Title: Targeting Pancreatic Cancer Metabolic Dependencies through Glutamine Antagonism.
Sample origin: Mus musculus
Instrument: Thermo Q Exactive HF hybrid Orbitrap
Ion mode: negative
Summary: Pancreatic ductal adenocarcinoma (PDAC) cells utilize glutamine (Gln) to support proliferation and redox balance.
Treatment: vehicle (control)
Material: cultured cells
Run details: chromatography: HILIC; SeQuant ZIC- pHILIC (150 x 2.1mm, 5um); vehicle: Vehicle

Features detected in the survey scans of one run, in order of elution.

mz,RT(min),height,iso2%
174.9371,14.23,5.0e4,-
175.0353,14.23,4.8e4,-
78.0806,14.23,4.1e4,-
121.9608,14.23,3.1e4,-
169.0970,14.23,2.6e4,-
78.0696,14.25,3.3e4,-
429.0864,14.28,1.0e5,9
134.8643,14.28,7.1e4,-
78.0584,14.28,3.6e4,-
275.0878,14.30,1.3e5,-
199.9685,14.30,1.2e5,-
185.0314,14.30,4.7e4,-
342.9283,14.30,4.3e4,-
203.9755,14.30,4.0e4,-
91.0370,14.30,3.9e4,-
78.0813,14.30,3.4e4,-
174.9889,14.30,3.2e4,-
136.9903,14.30,2.5e4,-
96.9510,14.32,1.6e5,-
244.9516,14.32,7.8e4,-
324.9179,14.32,5.7e4,-
184.9396,14.32,5.5e4,-
91.0053,14.32,4.3e4,-
174.9047,14.32,4.0e4,-
121.9620,14.32,3.6e4,-
166.9738,14.32,3.6e4,-
426.0116,14.34,4.8e4,-
121.9845,14.34,4.2e4,-
175.9455,14.36,5.0e4,-
78.0572,14.38,3.4e4,-
122.0050,14.38,3.3e4,-
78.0687,14.38,3.1e4,-
220.8989,14.38,3.0e4,-
121.9595,14.38,3.0e4,-
157.1223,14.38,2.9e4,-
78.9704,14.41,9.5e4,-
94.9959,14.41,7.3e4,-
174.9872,14.41,4.5e4,-
91.0363,14.41,4.2e4,-
136.8615,14.41,3.3e4,-
303.0824,14.41,3.1e4,-
78.0585,14.43,3.3e4,-
396.8526,14.43,3.1e4,-
96.9511,14.45,1.3e5,-
96.9853,14.45,1.1e5,-
78.9450,14.45,9.0e4,-
174.9037,14.45,4.3e4,-
158.9432,14.45,3.0e4,-
456.8444,14.45,2.6e4,-
294.8797,14.47,9.2e4,-
326.9796,14.47,4.4e4,-
121.9854,14.47,4.0e4,-
236.9092,14.47,3.7e4,-
121.9635,14.47,2.5e4,-
96.9861,14.49,1.2e5,-
372.8566,14.49,4.0e4,-
390.8672,14.49,3.3e4,-
95.9747,14.49,2.8e4,-
330.9006,14.52,6.3e4,-
122.0056,14.52,3.2e4,-
154.9738,14.52,3.1e4,-
78.0693,14.52,3.0e4,-
253.9229,14.52,2.9e4,-
235.9123,14.54,5.8e4,-
121.9833,14.54,4.3e4,-
96.9854,14.56,1.1e5,-
505.9868,14.56,8.1e4,-
78.9709,14.56,7.8e4,-
94.9966,14.56,6.9e4,-
276.8944,14.56,6.4e4,-
185.0314,14.56,5.2e4,-
174.9888,14.56,4.0e4,-
91.0369,14.56,3.6e4,-
78.0585,14.56,3.2e4,-
260.8915,14.56,2.5e4,-
306.9074,14.58,8.5e4,-
402.0094,14.58,7.8e4,-
288.9585,14.58,3.3e4,-
78.0810,14.58,3.1e4,-
370.9777,14.58,2.7e4,-
384.8843,14.58,2.5e4,-
174.9371,14.60,4.7e4,-
82.9529,14.60,4.5e4,-
146.0447,14.63,8.8e4,-
340.9394,14.63,4.6e4,-
196.9280,14.63,4.0e4,-
91.0050,14.63,3.9e4,-
158.9432,14.63,3.5e4,-
338.0655,14.65,1.4e5,-
149.0080,14.65,8.6e4,-
185.0295,14.65,5.3e4,-
118.9973,14.65,5.2e4,-
313.8895,14.65,3.0e4,-
366.9357,14.65,3.0e4,-
78.0586,14.65,2.8e4,-
78.0698,14.65,2.6e4,-
190.0354,14.65,2.5e4,-
118.9502,14.67,4.7e4,-
121.9621,14.67,3.2e4,-
190.0346,14.67,2.8e4,-
94.9625,14.69,7.4e4,-
154.9462,14.69,3.4e4,-
122.0065,14.69,3.1e4,-
238.9095,14.69,2.8e4,-
185.0313,14.71,3.6e4,-
169.0975,14.73,2.6e4,-
134.8642,14.76,1.0e5,-
172.9571,14.78,1.4e5,-
236.0226,14.78,7.9e4,-
96.9512,14.80,9.5e4,-
167.0571,14.80,2.6e4,-
633.1246,14.82,1.0e5,8
96.9856,14.82,7.6e4,-
184.9402,14.82,3.2e4,-
94.9915,14.82,2.9e4,-
78.0814,14.82,2.6e4,-
610.8737,14.82,2.6e4,-
305.5695,14.84,1.1e5,-
121.9838,14.84,4.4e4,-
611.4207,14.84,3.2e4,-
272.0882,14.84,2.8e4,-
78.0695,14.84,2.7e4,-
78.0802,14.87,2.9e4,-
122.0049,14.87,2.8e4,-
121.9602,14.89,2.8e4,-
194.8679,14.91,8.8e4,-
121.9831,14.91,3.2e4,-
209.0294,14.93,2.6e4,-
243.0615,14.95,6.1e4,-
588.0729,14.97,4.8e4,-
114.9005,14.97,3.6e4,-
94.9629,15.01,7.3e4,-
196.9285,15.01,2.9e4,-
148.9634,15.03,8.8e4,-
96.9422,15.03,3.9e4,-
154.9465,15.03,3.9e4,-
158.9435,15.03,3.0e4,-
78.0803,15.03,2.8e4,-
78.9707,15.06,1.2e5,-
96.9858,15.06,6.7e4,-
121.9831,15.06,3.8e4,-
78.0578,15.06,2.8e4,-
156.9354,15.10,1.2e5,-
78.9702,15.10,8.5e4,-
167.0121,15.10,3.7e4,-
78.0810,15.10,2.9e4,-
78.9452,15.12,1.2e5,-
94.9626,15.12,7.3e4,-
88.9715,15.12,6.2e4,-
148.9634,15.14,1.6e5,-
322.9286,15.14,1.1e5,-
210.9713,15.14,1.0e5,-
324.9179,15.14,2.5e4,-
228.9201,15.16,1.1e5,-
287.9525,15.16,5.6e4,-
366.9258,15.16,4.2e4,-
270.9381,15.16,3.4e4,-
246.9404,15.16,2.8e4,-
154.9467,15.16,2.5e4,-
134.8644,15.20,4.7e4,-
89.0017,15.20,4.5e4,-
535.0820,15.20,4.1e4,-
198.9532,15.20,2.5e4,-
348.9015,15.23,4.3e4,-
114.9004,15.23,3.9e4,-
336.8768,15.23,3.6e4,-
404.0424,15.23,3.5e4,-
270.9246,15.23,3.3e4,-
238.8999,15.23,2.6e4,-
370.9678,15.25,1.7e5,-
282.9520,15.25,1.6e5,-
216.9178,15.25,1.2e5,-
273.0007,15.25,1.1e5,-
306.8975,15.25,2.5e4,-
158.9330,15.25,2.5e4,-
336.8673,15.27,6.2e4,-
176.9325,15.27,6.0e4,-
174.8942,15.27,5.3e4,-
238.8903,15.27,4.6e4,-
96.9242,15.27,4.5e4,-
78.0692,15.27,3.7e4,-
200.9851,15.27,3.2e4,-
121.9826,15.30,1.3e5,-
78.0802,15.30,8.2e4,-
487.9241,15.30,4.8e4,-
78.0575,15.30,4.6e4,-
78.0684,15.30,4.2e4,-
121.9597,15.32,1.0e5,-
78.0578,15.32,9.5e4,-
78.0693,15.32,8.3e4,-
78.0804,15.32,6.4e4,-
91.0053,15.32,5.2e4,-
122.0036,15.32,4.7e4,-
78.0912,15.32,3.9e4,-
121.9939,15.32,2.9e4,-
122.0268,15.32,2.9e4,-
121.9381,15.32,2.9e4,-
121.9839,15.34,1.4e5,-
122.0055,15.34,9.3e4,-
78.0587,15.34,9.0e4,-
